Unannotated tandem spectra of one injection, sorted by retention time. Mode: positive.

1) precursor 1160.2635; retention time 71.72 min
552.7294|754
553.6500|685
580.7306|74
581.7282|71
608.8137|907
609.7192|999

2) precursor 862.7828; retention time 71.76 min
535.4996|82
549.5051|102
563.5272|999
565.5284|51
575.5577|121
577.5515|544
589.5466|361
591.5534|273
603.5469|228
617.5625|64
845.8532|223

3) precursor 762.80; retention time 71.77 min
184.0579|79
255.2713|40
269.2196|54
283.2684|45
297.2404|46
311.2944|46
325.3743|44
339.2770|56
353.3526|57
367.3835|50
381.2817|49
395.3583|43
409.3201|55
437.4287|44
577.6200|69
709.8011|51
727.7841|381
744.2045|71
744.9951|348
745.7745|999

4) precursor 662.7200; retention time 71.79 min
284.2946|21
326.3412|35
340.3567|467
356.3885|24
662.7167|999

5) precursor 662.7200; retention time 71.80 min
326.3382|66
340.3783|999
341.3517|44
356.4128|81
607.4541|81
644.7458|185
645.7416|245

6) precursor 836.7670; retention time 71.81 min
509.4838|52
523.5390|59
535.5539|107
537.5585|759
549.5517|308
551.5613|493
563.5871|999
565.5717|574
577.6139|540
579.6243|46
591.6109|178
819.8798|135

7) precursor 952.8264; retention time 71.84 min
603.6241|346
606.6467|72
607.6608|51
629.6407|43
653.6052|508
917.9090|60
935.8583|999

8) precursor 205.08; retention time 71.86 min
139.9561|907
141.8545|973
173.9212|999

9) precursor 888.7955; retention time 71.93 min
561.5448|78
563.5739|121
565.5699|50
575.5789|195
577.5701|209
587.6001|74
589.5934|999
591.5977|310
601.5908|255
603.5798|537
615.5967|281
617.5942|284
629.7171|68
631.6475|54
853.8402|103
871.1653|75
871.8873|577

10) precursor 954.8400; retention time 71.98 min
603.6592|71
604.6464|148
605.6520|140
606.6608|106
607.6425|104
626.6368|47
627.6266|49
631.6726|48
632.6794|59
633.6762|46
652.6790|74
653.6862|126
654.6716|220
655.6545|190
680.6854|45
681.6733|51
919.9435|69
936.2955|48
937.1703|397
937.9825|999

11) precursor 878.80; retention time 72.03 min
550.6109|57
551.5815|53
577.7365|303
578.6858|918
579.5177|999
603.7844|103
604.6959|349
605.5997|466
606.5829|59
607.5975|72
633.6611|46
861.9192|270

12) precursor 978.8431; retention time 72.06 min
603.6017|103
608.7516|70
609.7693|83
627.6327|56
629.6541|132
631.6560|208
651.6348|156
653.6111|89
655.6451|64
677.7346|47
679.6550|287
705.6474|41
943.9484|60
961.3259|56
961.9484|999

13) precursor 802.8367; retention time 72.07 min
746.8655|78
767.8995|103
785.0682|311
785.9299|999

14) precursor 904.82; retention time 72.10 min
603.6981|268
604.6396|965
605.5468|999
632.6542|53
633.6240|61
886.7756|43
887.8616|335

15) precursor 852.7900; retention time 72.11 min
523.5568|60
524.5731|50
525.6420|48
550.6653|68
551.6308|219
552.6101|503
553.5750|511
577.6794|243
578.6717|811
579.5955|999
581.5746|41
606.6709|80
607.6495|140
835.7874|151

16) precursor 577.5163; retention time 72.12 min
93.0694|171
95.0850|999
97.1006|423
107.0851|145
109.1008|655
111.0800|42
111.1164|176
121.1007|394
123.1165|290
135.1165|387
137.1322|111
139.1116|44
149.1321|177
151.1477|62
153.1270|44
163.1476|68
165.1634|58
239.2363|76
247.2415|89
265.2519|126
577.5174|277

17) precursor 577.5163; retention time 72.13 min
123.1365|54
135.1069|98
137.1226|73
149.1346|78
151.1344|60
163.1636|48
165.1528|63
221.2289|49
239.2457|456
247.2654|220
265.2625|999
313.2982|242
321.3057|170
503.5552|119
559.6867|57

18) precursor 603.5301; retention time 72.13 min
93.0694|64
95.0850|354
97.1007|202
107.0851|74
109.1008|260
111.0799|25
111.1165|105
121.1008|264
123.1165|110
125.0960|19
125.1322|24
135.1166|271
137.1321|51
139.1115|30
149.1321|151
151.1478|53
153.1270|37
163.1476|55
165.1633|50
177.1635|25
179.1790|18
191.1790|18
205.1957|16
247.2416|148
265.2518|302
339.2886|21
603.5328|999

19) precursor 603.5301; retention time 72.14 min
135.1149|95
149.1442|92
163.1832|49
247.2927|253
265.2562|999
265.8908|40
321.3148|215
339.3088|319
529.5438|198
547.5919|48
585.6755|45

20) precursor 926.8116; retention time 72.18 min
287.1608|79
577.4974|99
579.5084|128
603.5838|66
605.5425|999
625.5066|257
627.4904|226
653.5385|69
891.7687|44
909.7751|664

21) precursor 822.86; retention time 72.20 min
184.0822|58
495.5237|83
521.5732|71
523.4510|743
535.5624|82
537.5693|113
549.5211|999
551.5541|838
563.5506|135
577.5966|501
579.6026|46
697.7687|101
715.8583|98
732.0020|75
734.8549|101
738.9657|42
739.9623|178
751.9376|109
753.9736|68
757.8069|322
759.9031|99
766.9658|67
769.8682|135
771.9712|51
773.8881|94
787.9506|267
804.8459|893
805.8439|219

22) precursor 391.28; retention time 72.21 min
71.0579|126
113.0990|328
148.9841|999
167.0087|190
261.1525|170
279.1254|879
373.2981|43

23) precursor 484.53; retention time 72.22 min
328.3565|112
329.3596|556
330.3628|537
339.3799|54
340.3838|106
356.3880|130
357.3907|706
358.3940|999

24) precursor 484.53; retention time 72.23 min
330.3451|999
356.4395|82
357.4136|448
358.4141|482

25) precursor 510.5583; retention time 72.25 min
272.2940|999
282.3145|69
300.3252|92
338.3770|209
340.3928|129
356.3877|307
510.5586|220

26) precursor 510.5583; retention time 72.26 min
272.2836|999
282.3365|43
300.3388|75
356.3880|271

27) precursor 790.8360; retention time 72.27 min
605.6219|135
737.8741|127
755.8552|999
772.9286|88
773.8807|252

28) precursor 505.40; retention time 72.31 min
95.0844|596
97.1000|767
103.1206|452
109.1005|836
111.1160|647
123.1169|999
151.1477|718
194.9451|465
198.8483|464
217.8623|512
356.3762|568
389.4057|429
425.3590|400

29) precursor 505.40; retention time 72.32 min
109.1198|66
123.1275|119
137.1236|96
174.1133|75
179.1241|83
235.2216|46
282.0243|43
283.1860|150
301.0247|73
343.0643|51
365.4178|41
375.3373|107
383.2813|41
417.3470|46
421.4987|41
447.4391|75
469.4272|73
487.5880|999
488.3383|265
497.2872|99

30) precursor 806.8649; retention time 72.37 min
535.5394|46
608.7903|57
731.6123|117
753.8463|220
771.9581|739
787.8618|46
788.9468|320
789.8693|999

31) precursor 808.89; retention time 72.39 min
772.9926|104
773.8940|152
790.0331|52
790.9099|999
791.8419|51
808.8995|134

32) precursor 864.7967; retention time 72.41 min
537.5040|140
551.5352|264
563.5624|314
565.5562|944
577.5346|739
579.5438|146
591.5726|999
593.5428|89
605.5690|260
619.5649|81
847.8220|147

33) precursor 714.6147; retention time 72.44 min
369.3506|999
696.9023|50
697.6704|201

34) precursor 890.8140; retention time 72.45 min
563.5433|159
577.5616|423
589.6052|129
591.5612|999
603.5793|254
605.5717|226
617.5810|316
619.5898|79
631.6044|81
873.8555|208

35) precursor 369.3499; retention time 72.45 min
95.0850|73
97.1006|28
107.0851|30
109.1008|93
121.1008|40
123.1165|55
133.1008|44
135.1165|129
147.1165|205
149.1320|74
161.1320|173
163.1478|32
175.1477|79
189.1634|59
201.1633|37
203.1790|52
205.1948|27
215.1791|74
217.1945|30
229.1945|37
233.2257|45
243.2100|78
247.2417|36
257.2258|54
259.2414|70
273.2571|47
287.2726|57
369.3508|999

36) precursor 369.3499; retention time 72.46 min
109.1358|103
135.1154|525
147.1370|445
149.1502|252
161.1689|556
163.1824|158
175.1657|351
177.1696|81
179.2094|140
189.1801|399
201.2144|157
203.2136|490
205.2385|199
217.2290|241
219.2660|264
229.1967|342
233.2613|623
243.2343|999
245.2596|125
247.2614|223
257.2276|515
259.2403|531
261.2546|110
271.2226|109
273.2875|369
285.3170|134
287.2836|624
313.3048|198

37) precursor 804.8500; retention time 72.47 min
241.1911|47
255.1900|46
269.2502|56
283.3546|46
297.2866|61
311.3394|63
325.3212|74
339.4139|45
353.3370|71
367.3106|60
381.3956|55
395.3888|46
409.3817|57
437.4861|51
451.4289|65
479.5760|40
493.4481|48
751.9184|52
769.0930|47
769.9360|473
785.9845|105
787.0972|464
787.9157|999

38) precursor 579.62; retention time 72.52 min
254.2840|36
268.2995|43
282.3152|57
283.3190|12
296.3308|74
310.3465|37
324.3622|68
352.3936|24
560.6122|20
562.6285|59
579.6261|999

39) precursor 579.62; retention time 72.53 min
562.6890|999

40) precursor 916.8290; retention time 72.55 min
561.5139|45
577.5834|77
589.5651|228
591.6197|142
603.5943|540
605.6012|82
615.6381|126
617.6043|999
619.6195|73
629.5893|95
631.6452|296
643.6396|142
645.6431|127
659.6363|45
881.9111|68
899.2281|66
899.9359|529

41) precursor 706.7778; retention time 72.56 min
328.3714|51
342.3826|45
356.4221|83
688.9586|268
689.7939|999

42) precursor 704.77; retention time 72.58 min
284.2471|519
320.3681|92
340.3798|602
362.4436|53
380.3854|452
668.8489|50
669.7452|91
686.8143|446
687.7772|999

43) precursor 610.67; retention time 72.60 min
591.8221|999
592.8253|55

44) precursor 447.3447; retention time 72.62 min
99.1086|199
141.1262|822
149.0296|68
288.1040|43
289.1806|999
307.1599|343

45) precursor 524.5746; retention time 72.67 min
282.3148|999
286.3095|43
352.3931|66
394.4402|59
436.4865|167
524.5753|413

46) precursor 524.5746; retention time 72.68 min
272.3368|73
282.3534|999

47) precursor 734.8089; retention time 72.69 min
184.0123|87
536.6757|53
716.0105|98
717.0329|343
717.8302|999

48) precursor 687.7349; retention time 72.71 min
165.1675|88
295.2761|67
309.3730|69
323.3813|73
337.3315|74
351.3881|79
365.3529|69
379.4417|86
390.4460|103
391.4353|80
393.4733|93
407.4762|74
421.4456|110
449.4292|86
463.4948|84
477.5743|83
505.4901|94
519.5756|103
533.6826|85
547.5585|102
561.7593|87
575.6733|70
589.6426|101
603.7579|134
617.6791|116
631.7140|126
660.8160|239
669.7643|999

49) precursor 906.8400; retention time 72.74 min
95.0850|244
96.0885|62
97.1007|133
109.1008|188
111.1164|83
121.1009|126
123.1166|111
135.1166|123
149.1321|68
265.2520|160
266.2555|130
293.2834|63
550.4908|88
551.4938|65
577.5177|180
578.5211|423
579.5251|388
603.5334|80
604.5373|289
605.5441|554
606.5524|881
607.5563|999
631.5633|61
632.5679|251
633.5731|391
635.5873|68
660.5997|82
661.6033|124

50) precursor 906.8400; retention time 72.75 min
550.5656|77
551.5164|51
577.5417|202
578.5539|422
579.5479|361
603.6833|97
604.6609|360
605.6291|600
606.6083|890
607.5562|999
631.6868|72
632.6340|234
633.6158|328
634.6226|66
635.6297|82
660.6462|70
661.6713|109
889.1400|65
889.8759|375

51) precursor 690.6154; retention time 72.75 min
369.3471|999
661.8334|71
672.8066|165
673.7766|229

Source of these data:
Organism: Homo sapiens
MS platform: LTQ Orbitrap Velos
Preparation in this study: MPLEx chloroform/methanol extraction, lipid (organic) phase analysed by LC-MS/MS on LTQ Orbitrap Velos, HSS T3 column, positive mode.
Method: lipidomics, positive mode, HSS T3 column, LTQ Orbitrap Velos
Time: 12 h
Extract: MPLEx chloroform phase (lipids)
Treatment: mock infection
Material: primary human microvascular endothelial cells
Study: Primary human microvascular endothelial cells lipidome response to an icMERS (GNPS)
